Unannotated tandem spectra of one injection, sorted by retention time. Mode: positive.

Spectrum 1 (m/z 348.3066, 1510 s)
151.1200 = 34.4
151.9555 = 25.3
197.0833 = 13.0
230.0406 = 10.9
230.7404 = 11.9
261.0738 = 15.2
286.3362 = 37.0
303.8171 = 16.9
330.2915 = 100.0
331.3202 = 59.0

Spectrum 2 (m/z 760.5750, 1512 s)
183.9967 = 100.0
280.9872 = 5.6
504.1588 = 10.3
505.1309 = 4.5
547.3634 = 4.1
575.5413 = 10.6
631.2175 = 5.0
675.2189 = 4.5
742.3645 = 9.1
743.4911 = 9.4

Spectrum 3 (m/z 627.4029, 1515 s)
219.2249 = 15.8
257.7944 = 10.6
296.1983 = 22.3
297.1957 = 11.3
341.3579 = 100.0
451.3413 = 12.3
540.4550 = 10.8
565.4270 = 9.6
591.3312 = 9.1
609.3766 = 24.0

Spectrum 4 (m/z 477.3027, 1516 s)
301.1832 = 12.1
415.4177 = 9.9
419.3104 = 11.4
421.2729 = 11.3
433.2522 = 12.1
435.3102 = 68.0
436.2309 = 13.4
459.3509 = 100.0
460.2950 = 67.8
468.3500 = 9.9

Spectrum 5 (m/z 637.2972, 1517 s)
184.0705 = 10.6
337.0186 = 7.1
393.0805 = 16.5
469.1105 = 5.1
525.1719 = 40.6
581.2341 = 100.0
637.2960 = 12.8

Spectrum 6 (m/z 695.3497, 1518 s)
133.0832 = 29.3
184.0708 = 95.3
189.0942 = 24.1
367.8393 = 21.1
391.1767 = 19.5
419.8343 = 19.5
421.4188 = 22.2
438.2101 = 30.2
505.3436 = 55.2
506.3485 = 100.0

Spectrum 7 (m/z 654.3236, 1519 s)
397.1699 = 23.8
497.3542 = 11.1
569.2008 = 11.2
596.4808 = 34.3
598.2953 = 28.7
610.4335 = 13.0
618.3099 = 14.4
619.2188 = 9.8
636.6153 = 40.6
637.4874 = 100.0

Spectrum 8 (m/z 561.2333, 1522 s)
403.2570 = 8.0
441.2629 = 8.5
501.2548 = 100.0
502.2766 = 53.9
503.2839 = 17.1
505.2025 = 14.5
531.3127 = 18.1
542.4422 = 8.1
543.4041 = 68.7
544.4370 = 22.7

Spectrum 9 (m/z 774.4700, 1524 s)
183.9886 = 100.0
518.3925 = 7.9
546.3826 = 8.1
667.2946 = 8.4
680.4711 = 11.9
701.8760 = 8.0
715.7750 = 7.8
731.7523 = 17.1
756.6389 = 29.2
757.5560 = 25.3

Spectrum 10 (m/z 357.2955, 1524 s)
95.0844 = 12.5
121.0996 = 21.4
135.1150 = 21.6
149.1304 = 12.4
247.2386 = 29.9
265.2490 = 24.2
267.9641 = 33.8
316.8540 = 100.0
326.8491 = 24.5
339.2846 = 19.5

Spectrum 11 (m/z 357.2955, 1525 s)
115.0578 = 8.8
227.1339 = 5.4
245.1068 = 14.4
247.1709 = 22.3
265.1917 = 100.0
283.2265 = 58.0
297.1930 = 3.1
339.2261 = 92.5
340.1557 = 5.0

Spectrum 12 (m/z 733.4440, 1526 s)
116.9664 = 3.7
135.0785 = 16.5
151.0732 = 16.1
164.9180 = 3.4
184.0705 = 100.0
185.0740 = 6.8
191.1401 = 40.4
195.0331 = 12.1
548.2306 = 11.2

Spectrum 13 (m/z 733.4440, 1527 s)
184.0739 = 28.6
477.1481 = 6.2
547.4420 = 6.0
548.2918 = 48.0
604.3333 = 100.0
660.4524 = 36.0
673.4919 = 4.8
714.9412 = 5.3
715.6213 = 8.3
716.5688 = 36.3

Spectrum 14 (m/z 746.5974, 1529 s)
184.0133 = 100.0
381.3385 = 5.2
399.2181 = 13.7
547.4635 = 8.2
553.4111 = 5.9
569.4030 = 5.3
605.7576 = 30.6
661.4059 = 5.2
728.4484 = 18.2
729.5330 = 27.9

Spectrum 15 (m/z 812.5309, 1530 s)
207.9585 = 88.6
454.2399 = 7.8
605.5730 = 89.1
627.5881 = 43.3
714.6859 = 62.2
725.4890 = 100.0
752.4083 = 21.7
753.6542 = 13.5
794.5110 = 13.9
795.4532 = 8.5

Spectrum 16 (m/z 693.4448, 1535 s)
184.0704 = 10.3
185.0744 = 1.2
210.1068 = 1.0
211.0908 = 1.5
436.2272 = 0.7
437.2070 = 4.1
504.3590 = 0.8
505.3419 = 9.7
693.4448 = 100.0

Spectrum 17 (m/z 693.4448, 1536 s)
184.0820 = 12.3
436.3435 = 8.6
437.3281 = 40.5
505.3747 = 100.0
506.4883 = 11.0
564.3984 = 5.9
608.0228 = 6.2
635.3632 = 11.9
675.5439 = 6.4
676.5218 = 10.1

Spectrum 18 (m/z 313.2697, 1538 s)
95.0843 = 22.9
97.0999 = 6.2
105.0318 = 6.6
109.0997 = 12.9
111.0426 = 8.8
123.1150 = 8.8
129.0527 = 6.2
255.8858 = 19.0
257.2436 = 14.4
313.2694 = 100.0

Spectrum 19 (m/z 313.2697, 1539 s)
205.0846 = 53.3
239.1941 = 60.2
253.2365 = 19.6
257.3153 = 47.7
263.1762 = 11.6
267.2217 = 13.6
271.1266 = 15.8
281.2681 = 34.3
295.2445 = 100.0
296.0359 = 16.5

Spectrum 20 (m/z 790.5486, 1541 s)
184.1571 = 5.0
591.5166 = 4.4
605.6770 = 100.0
663.3558 = 4.8
731.6333 = 14.7
732.6588 = 5.5
746.6366 = 5.3
747.6821 = 5.3
772.8192 = 11.7
773.7489 = 8.9

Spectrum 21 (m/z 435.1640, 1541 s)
98.9830 = 37.9
130.0845 = 5.6
165.0288 = 12.0
183.0391 = 66.4
208.9501 = 5.1
210.9470 = 13.9
212.9441 = 4.5
228.9992 = 100.0
379.1019 = 18.3
435.1630 = 19.6

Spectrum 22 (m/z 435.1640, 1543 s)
183.0822 = 11.6
210.9777 = 5.5
228.9706 = 100.0
320.8704 = 14.4
322.8817 = 44.9
324.9025 = 14.4
379.0782 = 95.5
417.3326 = 4.5

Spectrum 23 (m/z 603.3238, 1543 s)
95.0842 = 14.0
97.1000 = 6.1
109.0997 = 9.1
121.0999 = 5.6
123.1152 = 5.8
135.1146 = 6.9
183.0390 = 29.8
228.9991 = 67.7
379.1023 = 23.2
435.1631 = 100.0

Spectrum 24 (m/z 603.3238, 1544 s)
435.1658 = 76.8
543.8884 = 3.1
545.2197 = 100.0
585.3930 = 6.8

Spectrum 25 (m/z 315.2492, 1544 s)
91.0531 = 17.4
95.0842 = 6.9
101.0221 = 87.0
117.0683 = 100.0
187.1092 = 43.2
212.9029 = 8.4
269.1855 = 11.3
274.9639 = 24.0
297.2951 = 13.9
298.2780 = 36.0

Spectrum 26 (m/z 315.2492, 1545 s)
99.0938 = 25.5
101.0347 = 31.1
117.0891 = 16.0
187.0866 = 14.2
199.0894 = 100.0
217.0636 = 11.1
241.1783 = 10.0
269.2417 = 10.4
297.2559 = 22.8
298.3374 = 37.5

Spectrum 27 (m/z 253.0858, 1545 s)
95.0844 = 13.2
108.9251 = 65.3
109.0998 = 13.3
116.9664 = 52.7
132.9613 = 22.6
150.9533 = 15.8
168.9817 = 100.0
195.0329 = 40.0
229.9202 = 72.0
239.9153 = 23.1

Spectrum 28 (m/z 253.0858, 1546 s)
151.0981 = 8.1
175.1288 = 8.2
179.1841 = 6.2
192.9948 = 36.4
195.0643 = 75.0
197.1963 = 8.3
210.9731 = 70.8
217.2656 = 23.3
225.1497 = 11.5
235.2537 = 100.0

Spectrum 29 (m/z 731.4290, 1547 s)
133.0842 = 5.6
135.0780 = 6.1
140.1252 = 3.9
184.0705 = 100.0
185.0752 = 8.4
191.1400 = 22.3
212.2539 = 3.9
339.2867 = 7.2
340.2882 = 5.7
619.2607 = 14.7

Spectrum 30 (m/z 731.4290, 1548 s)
183.9810 = 4.0
392.3259 = 4.7
393.3924 = 3.3
658.3452 = 27.1
675.3876 = 6.5
696.4486 = 5.9
712.7279 = 5.2
713.7114 = 16.1
714.4285 = 100.0
715.3979 = 4.3

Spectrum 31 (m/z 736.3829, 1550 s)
184.0421 = 5.8
546.2887 = 100.0
547.1968 = 17.2
718.5543 = 5.6
719.3882 = 5.0

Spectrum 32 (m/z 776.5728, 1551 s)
184.0628 = 31.8
385.3275 = 6.8
464.3027 = 21.3
591.7461 = 100.0
600.9404 = 6.7
691.2760 = 8.1
716.6323 = 9.8
736.6014 = 6.9
758.4575 = 48.1
759.5454 = 22.2

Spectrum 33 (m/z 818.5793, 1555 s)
184.1075 = 12.8
633.6356 = 100.0
720.6866 = 14.1
731.5403 = 33.3
733.3208 = 14.5
759.4623 = 15.1
782.5265 = 9.2
800.4692 = 26.6
801.5953 = 35.7
803.4512 = 7.8

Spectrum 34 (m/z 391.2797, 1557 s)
113.0333 = 25.3
148.9159 = 87.0
166.9435 = 20.7
250.9832 = 12.2
261.0405 = 27.2
279.0718 = 100.0
373.3792 = 8.1
391.2787 = 4.8

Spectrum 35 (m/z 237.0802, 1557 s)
116.9665 = 78.3
134.9768 = 10.3
195.0333 = 100.0
237.0805 = 7.1

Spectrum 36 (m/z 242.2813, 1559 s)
136.1777 = 25.2
142.0262 = 13.1
182.0198 = 22.7
184.1664 = 14.5
197.0917 = 12.4
197.9788 = 11.3
207.2502 = 16.3
224.1657 = 100.0
225.1559 = 56.7
226.0936 = 25.3

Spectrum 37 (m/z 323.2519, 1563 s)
179.0334 = 11.3
210.9024 = 24.9
225.0963 = 20.6
231.2016 = 19.4
279.3305 = 14.4
281.1478 = 13.7
287.2029 = 27.8
295.2935 = 15.7
305.2624 = 100.0
306.3570 = 24.0

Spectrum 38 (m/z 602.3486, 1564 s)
166.0199 = 25.2
219.1711 = 16.4
241.1528 = 3.0
384.1841 = 22.5
602.3471 = 100.0

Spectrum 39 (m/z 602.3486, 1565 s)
165.9645 = 29.2
219.1249 = 6.3
241.1143 = 3.7
384.1900 = 100.0

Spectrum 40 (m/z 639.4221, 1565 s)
354.1866 = 7.8
355.1870 = 6.0
380.3099 = 6.8
393.0815 = 3.6
394.0848 = 6.8
395.0854 = 7.4
526.1740 = 18.1
527.1771 = 34.8
582.2327 = 21.4
583.2370 = 100.0

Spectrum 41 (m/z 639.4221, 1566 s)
380.3967 = 3.4
527.3495 = 3.8
582.3520 = 24.4
583.2896 = 100.0

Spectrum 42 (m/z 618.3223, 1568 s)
143.0163 = 24.9
493.3327 = 29.7
498.2772 = 23.4
517.6537 = 60.6
533.2464 = 65.7
558.1823 = 27.6
562.4377 = 47.2
587.4743 = 34.4
600.4424 = 100.0
601.5338 = 37.0

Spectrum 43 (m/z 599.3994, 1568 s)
133.0842 = 3.0
219.1709 = 86.8
220.1744 = 100.0
221.1774 = 36.6

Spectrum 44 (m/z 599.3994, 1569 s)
219.1121 = 98.3
220.1145 = 100.0
221.0773 = 48.9
526.2866 = 9.6
543.2407 = 4.9
580.6320 = 6.3
581.7319 = 26.9
582.4062 = 40.6
590.7657 = 6.7

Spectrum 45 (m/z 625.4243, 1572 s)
339.2528 = 70.2
406.1842 = 57.8
407.2383 = 100.0
437.2496 = 42.4
538.1021 = 25.9
565.1359 = 29.5
567.2712 = 24.0
569.6371 = 35.2
607.3615 = 65.0
608.3204 = 33.9

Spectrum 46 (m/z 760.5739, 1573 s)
183.9783 = 100.0
504.2063 = 3.6
505.1836 = 5.1
525.3379 = 4.7
575.5397 = 13.4
606.5984 = 3.6
675.2721 = 4.9
676.1359 = 4.4
742.5997 = 4.1
743.5115 = 10.5

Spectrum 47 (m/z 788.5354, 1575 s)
184.0410 = 67.1
522.5135 = 9.0
596.3531 = 8.1
603.6254 = 72.1
730.6028 = 10.1
732.4980 = 8.4
766.8539 = 18.8
770.3809 = 34.1
771.5082 = 100.0
772.1375 = 8.9

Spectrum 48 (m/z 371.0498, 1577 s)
129.0436 = 25.1
147.0355 = 18.5
195.0508 = 19.8
241.1034 = 20.4
259.1104 = 100.0
294.9876 = 9.0
311.1172 = 8.3
329.0205 = 85.9
353.0784 = 45.5
355.0461 = 53.6

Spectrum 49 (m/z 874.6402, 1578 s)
294.9066 = 12.5
590.3333 = 8.2
689.6691 = 100.0
754.5416 = 4.8
787.6007 = 19.7
789.1471 = 7.9
811.2253 = 4.0
852.3838 = 4.6
856.6216 = 11.6
857.5474 = 13.5

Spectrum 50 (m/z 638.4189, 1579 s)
167.1617 = 4.2
337.0201 = 8.1
393.0804 = 13.5
394.0812 = 6.0
467.0802 = 4.3
513.6691 = 4.0
525.1694 = 8.9
526.1762 = 36.4
581.2402 = 13.3
582.2366 = 100.0

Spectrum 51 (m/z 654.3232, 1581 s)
452.4554 = 3.1
569.1385 = 4.6
636.3087 = 16.5
637.3284 = 100.0
638.3709 = 4.0

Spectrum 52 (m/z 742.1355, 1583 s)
146.9800 = 14.0
162.9108 = 19.9
170.0535 = 13.1
171.1353 = 27.1
184.0705 = 100.0
219.1709 = 53.1
220.1746 = 31.6
227.1962 = 19.3
303.1623 = 15.1
602.3509 = 16.5

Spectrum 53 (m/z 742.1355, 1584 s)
243.0613 = 4.6
522.4124 = 4.7
523.4570 = 4.8
601.0110 = 82.1
602.3588 = 15.6
682.3785 = 10.4
683.5731 = 15.0
724.3168 = 34.4
725.0658 = 100.0
725.7513 = 4.6

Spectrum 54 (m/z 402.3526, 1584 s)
156.1362 = 6.2
174.1465 = 35.0
269.2440 = 100.0
283.2593 = 8.1
384.3429 = 3.6
402.3525 = 87.7

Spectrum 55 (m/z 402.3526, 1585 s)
174.0905 = 18.2
269.2095 = 100.0
283.2537 = 9.0
384.2665 = 5.9
385.2159 = 3.9
402.3467 = 28.4

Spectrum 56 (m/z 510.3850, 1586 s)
104.1057 = 100.0
124.9982 = 3.5
184.0706 = 19.0
510.3824 = 47.2

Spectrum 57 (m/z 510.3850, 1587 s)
104.0790 = 97.0
184.0937 = 23.6
240.1271 = 10.6
433.2445 = 35.4
449.4206 = 8.1
451.3660 = 8.5
465.4339 = 7.9
492.4448 = 55.0
493.4442 = 100.0
501.9197 = 8.2

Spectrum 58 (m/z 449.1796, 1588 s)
146.9626 = 6.1
229.1276 = 5.3
242.9525 = 100.0
285.1028 = 9.3
393.1080 = 43.4
417.1602 = 20.8
431.2523 = 4.2

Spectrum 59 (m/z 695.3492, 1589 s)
184.0706 = 100.0
185.0742 = 18.6
211.0888 = 15.6
237.1268 = 12.9
307.2614 = 16.9
313.1503 = 12.3
438.2136 = 20.9
505.3473 = 15.7
506.3422 = 43.3
518.6107 = 12.6

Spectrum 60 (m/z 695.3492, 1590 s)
506.5793 = 55.9
533.5098 = 38.0
597.5058 = 100.0
610.3203 = 55.4
621.3162 = 58.3
637.4613 = 47.2
651.0829 = 73.9
653.3515 = 45.4
676.8184 = 74.2
677.4704 = 76.3

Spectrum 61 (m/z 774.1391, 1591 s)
184.0470 = 38.1
210.0454 = 100.0
633.5537 = 5.1
671.3661 = 18.2
715.2871 = 4.5
716.4248 = 4.7
718.2485 = 4.4
730.3536 = 5.9
732.5537 = 3.7
756.5704 = 13.6

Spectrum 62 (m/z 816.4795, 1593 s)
184.0643 = 48.9
327.2664 = 14.2
631.7701 = 76.8
729.5765 = 15.9
731.4210 = 21.8
757.7902 = 62.6
758.6016 = 22.7
780.5400 = 28.9
798.6846 = 100.0
799.7439 = 87.3

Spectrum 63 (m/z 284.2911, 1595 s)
158.0971 = 7.3
170.0446 = 7.0
199.1565 = 6.3
224.1279 = 7.2
240.1709 = 6.3
242.1763 = 12.4
249.2971 = 12.6
252.1445 = 7.9
266.1368 = 100.0
267.2538 = 51.7

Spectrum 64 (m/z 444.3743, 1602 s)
127.0892 = 51.2
300.2435 = 44.9
341.1494 = 83.6
357.1610 = 91.1
371.2975 = 65.8
380.7549 = 57.5
382.3201 = 74.6
399.9338 = 63.8
426.3460 = 100.0
427.3054 = 86.0

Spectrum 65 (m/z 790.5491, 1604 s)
184.0540 = 10.9
567.2316 = 4.9
605.6288 = 100.0
649.5252 = 5.2
703.4832 = 6.3
731.6018 = 31.5
734.3096 = 8.8
747.6986 = 6.2
772.5581 = 14.1
773.6443 = 5.6

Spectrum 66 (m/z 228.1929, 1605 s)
175.1148 = 32.1
193.1384 = 83.4
210.1482 = 14.6
211.1176 = 100.0

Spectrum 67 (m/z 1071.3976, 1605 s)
244.9596 = 12.7
287.1018 = 44.8
304.9351 = 22.0
315.0513 = 20.4
333.0621 = 15.0
347.0780 = 13.6
433.1133 = 100.0
479.0733 = 63.6
497.0849 = 10.9
511.0980 = 83.8

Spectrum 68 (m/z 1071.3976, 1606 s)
433.2248 = 22.9
479.2170 = 8.9
511.1060 = 79.4
567.1035 = 92.0
927.3920 = 8.2
959.2169 = 54.8
960.1078 = 6.4
983.5168 = 9.1
984.4805 = 6.1
1015.3195 = 100.0

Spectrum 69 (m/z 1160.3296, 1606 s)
393.8663 = 6.2
436.0092 = 7.7
522.0444 = 16.1
568.0054 = 18.0
600.0302 = 100.0

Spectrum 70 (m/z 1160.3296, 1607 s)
522.0087 = 3.7
568.1117 = 4.9
600.0206 = 82.5
656.0773 = 100.0
1077.3312 = 12.5

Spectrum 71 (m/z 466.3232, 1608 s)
155.0083 = 4.1
294.3116 = 100.0
312.3217 = 41.0
392.2871 = 12.5
448.3121 = 20.3
466.3221 = 19.7

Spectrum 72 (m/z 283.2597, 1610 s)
133.0925 = 5.5
171.0038 = 8.1
177.0884 = 4.5
185.1319 = 10.0
199.1634 = 4.6
213.1140 = 6.4
223.1245 = 6.2
248.2776 = 7.7
265.1804 = 100.0
266.2553 = 28.7

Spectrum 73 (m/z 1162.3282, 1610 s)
378.0325 = 4.3
395.8653 = 5.6
438.0088 = 7.5
524.0434 = 17.1
570.0036 = 23.9
600.0293 = 5.4
601.0318 = 7.0
602.0287 = 100.0

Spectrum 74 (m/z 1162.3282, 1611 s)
524.0378 = 5.5
570.1174 = 7.6
600.0323 = 4.4
601.1615 = 6.0
602.0515 = 57.9
656.2441 = 6.2
657.3927 = 7.3
658.1102 = 100.0
1079.2909 = 10.6

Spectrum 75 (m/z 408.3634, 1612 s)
221.1984 = 81.2
222.2840 = 21.3
249.2202 = 44.1
250.2607 = 100.0
266.2127 = 72.2
362.4064 = 84.1
363.3360 = 21.8
390.4360 = 85.6
391.3070 = 64.1
406.2490 = 32.7

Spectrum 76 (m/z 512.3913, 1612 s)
104.1058 = 84.4
105.1090 = 28.7
106.1094 = 3.5
184.0707 = 8.7
185.0743 = 3.3
512.3903 = 100.0

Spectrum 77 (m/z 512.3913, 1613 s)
105.1296 = 28.7
106.0503 = 18.6
327.2468 = 14.2
434.2749 = 42.5
435.1342 = 38.9
451.4062 = 14.0
468.3267 = 16.9
494.3488 = 84.0
495.4515 = 100.0
504.0624 = 15.2

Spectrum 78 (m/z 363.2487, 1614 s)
105.8717 = 3.3
149.0211 = 100.0
176.0665 = 3.1
202.0070 = 3.7
251.0413 = 4.5
332.0895 = 3.1

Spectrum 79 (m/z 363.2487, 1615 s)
149.0050 = 13.0
247.0787 = 100.0
265.0823 = 26.8
345.3262 = 7.5

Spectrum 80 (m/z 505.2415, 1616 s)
379.2283 = 13.5
409.2062 = 28.7
417.1377 = 21.2
427.2772 = 14.0
431.2256 = 10.9
449.1398 = 22.2
460.3977 = 10.9
473.2414 = 100.0
487.3947 = 14.9
488.3350 = 14.5

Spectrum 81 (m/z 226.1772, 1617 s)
149.1889 = 3.2
163.1883 = 3.4
173.1397 = 39.8
191.0821 = 53.1
208.1654 = 100.0
209.1271 = 90.2

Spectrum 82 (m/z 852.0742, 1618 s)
667.7208 = 6.1
753.6017 = 5.9
764.5605 = 15.6
766.4292 = 4.8
792.6880 = 8.0
793.6713 = 16.4
808.5948 = 3.6
829.6166 = 4.6
834.1613 = 20.2
835.0803 = 100.0

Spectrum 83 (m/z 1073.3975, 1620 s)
435.1263 = 13.6
511.2888 = 11.2
512.2458 = 15.6
513.1153 = 58.2
569.2177 = 43.1
960.4648 = 10.2
961.2146 = 55.9
985.2356 = 9.4
988.4417 = 10.5
1017.4794 = 100.0

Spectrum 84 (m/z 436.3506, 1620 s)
98.9829 = 8.5
124.9980 = 31.1
184.0705 = 29.0
436.3481 = 100.0

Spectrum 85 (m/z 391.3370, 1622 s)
93.0534 = 4.7
101.0584 = 5.1
115.0739 = 7.5
119.0688 = 5.7
131.0684 = 24.1
133.0841 = 13.2
149.0212 = 100.0
149.0785 = 24.6
167.0312 = 13.1
167.0888 = 12.7

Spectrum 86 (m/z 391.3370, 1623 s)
113.0579 = 20.9
130.9722 = 26.5
149.0034 = 100.0
166.9719 = 57.4
260.9909 = 20.5
279.0742 = 79.7
281.2216 = 33.1
299.2481 = 64.4
355.2203 = 10.9
373.2920 = 89.7

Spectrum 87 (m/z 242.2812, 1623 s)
165.0475 = 15.9
182.0475 = 17.9
183.1037 = 14.6
184.1865 = 10.0
196.1486 = 12.4
200.0541 = 7.0
206.2318 = 17.8
210.0406 = 6.8
224.1063 = 100.0
225.1199 = 47.6

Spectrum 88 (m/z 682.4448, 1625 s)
117.0892 = 4.0
133.0841 = 19.5
177.1096 = 6.8
353.1822 = 33.8
525.2087 = 7.1
581.2721 = 48.0
637.3320 = 100.0

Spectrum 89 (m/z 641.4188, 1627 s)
193.1482 = 6.9
219.1114 = 100.0
521.3972 = 10.0
556.5681 = 9.4
581.2534 = 10.0
585.3665 = 19.8
603.1430 = 6.1
623.2255 = 24.3
624.3777 = 12.5
629.3961 = 6.1

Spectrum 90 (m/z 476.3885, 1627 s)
133.0839 = 22.0
177.1097 = 7.5
222.9730 = 4.1
223.9749 = 21.5
224.9754 = 41.6
309.2741 = 100.0
474.2014 = 8.4

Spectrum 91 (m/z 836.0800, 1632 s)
449.1292 = 3.2
748.5598 = 72.4
749.6257 = 11.2
751.1256 = 5.3
775.2415 = 3.1
776.6117 = 8.9
777.6405 = 3.8
817.6710 = 5.0
819.0433 = 100.0

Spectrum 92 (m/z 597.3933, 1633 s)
219.0898 = 100.0
512.3463 = 14.3
524.2036 = 5.0
537.2119 = 4.4
541.2229 = 3.9
579.3737 = 20.8
580.3431 = 19.6

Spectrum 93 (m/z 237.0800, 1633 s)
116.9665 = 80.0
134.9767 = 10.4
195.0332 = 100.0
237.0790 = 9.3

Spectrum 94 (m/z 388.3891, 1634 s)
119.0840 = 100.0
268.2960 = 21.0
270.3116 = 3.4
388.3884 = 30.9

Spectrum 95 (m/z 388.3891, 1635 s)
119.0830 = 63.3
259.1073 = 47.8
268.3049 = 100.0
270.2947 = 27.7
315.2449 = 63.4
328.1131 = 4.2
332.2371 = 7.0
346.2437 = 4.8
370.2238 = 27.3
371.1738 = 59.0

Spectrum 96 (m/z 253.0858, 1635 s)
95.0843 = 14.0
108.9251 = 64.6
116.9665 = 46.0
132.9613 = 22.2
150.9535 = 17.4
168.9816 = 100.0
192.9997 = 17.4
195.0333 = 38.6
229.9203 = 54.0
239.9156 = 16.3

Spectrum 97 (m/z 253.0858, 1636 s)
175.0341 = 10.6
177.0257 = 5.9
179.1864 = 5.0
193.0738 = 41.5
194.9872 = 100.0
197.2123 = 6.1
207.1928 = 14.9
210.9937 = 74.3
217.2703 = 15.9
235.0980 = 87.0

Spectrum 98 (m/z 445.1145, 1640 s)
149.0426 = 46.0
150.0421 = 12.4
176.9895 = 57.4
225.0391 = 9.6
226.0410 = 6.9
316.8549 = 8.0
341.0133 = 25.5
342.0134 = 63.1
359.0244 = 32.2
360.0238 = 100.0

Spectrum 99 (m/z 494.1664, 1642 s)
281.1955 = 15.4
339.3923 = 11.6
409.3773 = 21.3
433.2629 = 11.9
437.1860 = 13.3
445.2089 = 16.3
447.2929 = 13.0
475.7257 = 100.0
476.5349 = 60.4
477.3068 = 56.9

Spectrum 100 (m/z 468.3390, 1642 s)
294.3114 = 53.6
295.3146 = 35.7
296.3180 = 100.0
312.3213 = 11.3
313.3252 = 11.5
314.3282 = 26.5
394.2932 = 8.6
450.3185 = 6.3
468.3337 = 3.0

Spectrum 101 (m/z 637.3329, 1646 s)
165.0287 = 14.1
241.0589 = 7.0
297.1208 = 12.5
353.1827 = 100.0
393.0812 = 4.4
525.1509 = 6.2
525.2151 = 22.8
581.1984 = 10.2
581.2769 = 85.2
637.3332 = 87.6

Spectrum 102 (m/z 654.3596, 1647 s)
516.3437 = 3.4
569.0432 = 3.2
591.5081 = 3.4
595.4133 = 3.5
596.4873 = 3.6
597.4404 = 4.5
598.3632 = 16.8
622.3259 = 3.4
636.3711 = 17.3
637.3078 = 100.0

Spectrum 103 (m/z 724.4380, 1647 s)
120.9641 = 9.3
146.9800 = 9.3
184.0706 = 34.0
185.0750 = 6.0
204.0042 = 9.0
353.1836 = 23.3
361.2664 = 14.1
581.2710 = 35.7
637.3317 = 100.0
681.4579 = 7.3

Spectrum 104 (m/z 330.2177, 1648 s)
98.9830 = 16.8
109.1000 = 5.7
148.0941 = 6.0
210.0958 = 7.1
265.9376 = 6.7
270.2383 = 22.6
282.3107 = 6.4
294.3106 = 11.7
312.3218 = 100.0
320.8495 = 4.9

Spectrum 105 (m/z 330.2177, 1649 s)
210.0750 = 5.9
254.0153 = 7.1
270.2791 = 25.2
284.1701 = 3.1
285.0580 = 5.6
312.3487 = 100.0
313.2227 = 14.4

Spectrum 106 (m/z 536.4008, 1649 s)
104.1057 = 100.0
124.9981 = 5.5
149.0427 = 8.2
184.0706 = 25.2
281.0470 = 9.6
299.0573 = 11.2
415.0312 = 4.1
536.3991 = 23.6

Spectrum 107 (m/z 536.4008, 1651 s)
280.9974 = 18.7
475.3667 = 5.9
476.3190 = 10.2
477.2282 = 10.6
495.1325 = 14.7
503.1728 = 31.3
504.2274 = 3.4
518.4902 = 13.8
519.1794 = 100.0
520.1759 = 9.5

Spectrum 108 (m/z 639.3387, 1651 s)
165.0285 = 18.3
298.1242 = 8.7
353.1825 = 35.9
354.1861 = 67.5
355.1884 = 51.1
526.2175 = 11.2
527.2199 = 22.6
582.2785 = 22.7
583.2810 = 100.0
639.3423 = 95.3

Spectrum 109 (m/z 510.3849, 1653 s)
104.1056 = 100.0
124.9981 = 3.5
184.0705 = 17.3
510.3835 = 41.6

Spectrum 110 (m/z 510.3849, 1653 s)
104.0134 = 51.7
167.9790 = 4.7
184.1078 = 9.6
433.3896 = 4.6
449.2448 = 100.0
451.2912 = 10.9
452.1761 = 6.3
467.0624 = 4.9
492.4547 = 17.1
493.4170 = 25.9

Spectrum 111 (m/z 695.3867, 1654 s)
184.0708 = 19.2
323.0374 = 3.2
345.0515 = 3.3
353.1824 = 15.9
581.2679 = 30.0
585.9818 = 3.2
587.5562 = 3.2
637.3322 = 100.0
661.5200 = 3.4
695.3848 = 13.7

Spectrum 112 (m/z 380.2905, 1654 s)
212.1039 = 2.4
268.1660 = 16.1
324.2278 = 11.5
380.2894 = 100.0

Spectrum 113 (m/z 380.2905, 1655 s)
212.1053 = 4.6
268.1384 = 100.0
321.2530 = 3.3
324.1967 = 74.7
362.2654 = 8.5
363.2194 = 3.7

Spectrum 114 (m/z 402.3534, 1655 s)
156.1361 = 18.1
174.1465 = 100.0
269.2440 = 60.3
283.2592 = 10.3
311.2900 = 4.8
312.2938 = 20.2
313.2970 = 6.0
340.3533 = 5.5
384.3433 = 4.9
402.3567 = 95.6

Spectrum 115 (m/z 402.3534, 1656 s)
156.0774 = 6.3
174.0966 = 65.4
269.2296 = 100.0
283.2984 = 17.3
312.3634 = 17.0
313.3643 = 10.8
366.3666 = 4.9
384.3181 = 29.0
385.2649 = 7.3

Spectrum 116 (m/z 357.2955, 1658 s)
95.0842 = 6.5
115.0373 = 78.8
227.9220 = 15.6
247.2395 = 7.5
267.9642 = 29.1
285.0038 = 7.4
287.0031 = 22.9
296.2915 = 7.3
316.8535 = 100.0
326.8478 = 26.8

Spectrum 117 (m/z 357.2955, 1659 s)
113.1405 = 11.7
115.0164 = 40.1
133.0653 = 24.3
227.0388 = 17.5
245.1250 = 100.0
265.1809 = 15.5
283.2177 = 10.6
297.1517 = 7.1
339.2114 = 38.8
340.2964 = 7.3

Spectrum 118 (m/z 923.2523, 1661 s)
477.0589 = 32.6
493.0897 = 100.0
511.0994 = 8.6
923.2512 = 41.4

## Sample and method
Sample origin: Homo sapiens
Instrument: LTQ Orbitrap Velos
Study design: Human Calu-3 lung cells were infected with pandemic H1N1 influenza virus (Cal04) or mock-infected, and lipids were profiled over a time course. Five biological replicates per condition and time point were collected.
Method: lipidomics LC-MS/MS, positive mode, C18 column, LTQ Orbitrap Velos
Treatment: pandemic H1N1 influenza virus (Cal04)
Extract: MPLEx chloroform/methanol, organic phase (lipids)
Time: 0 h
Material: cultured lung cells, lipid extract
Strain: Calu-3
Study: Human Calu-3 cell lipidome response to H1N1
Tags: omics, lipidomics, H7N9
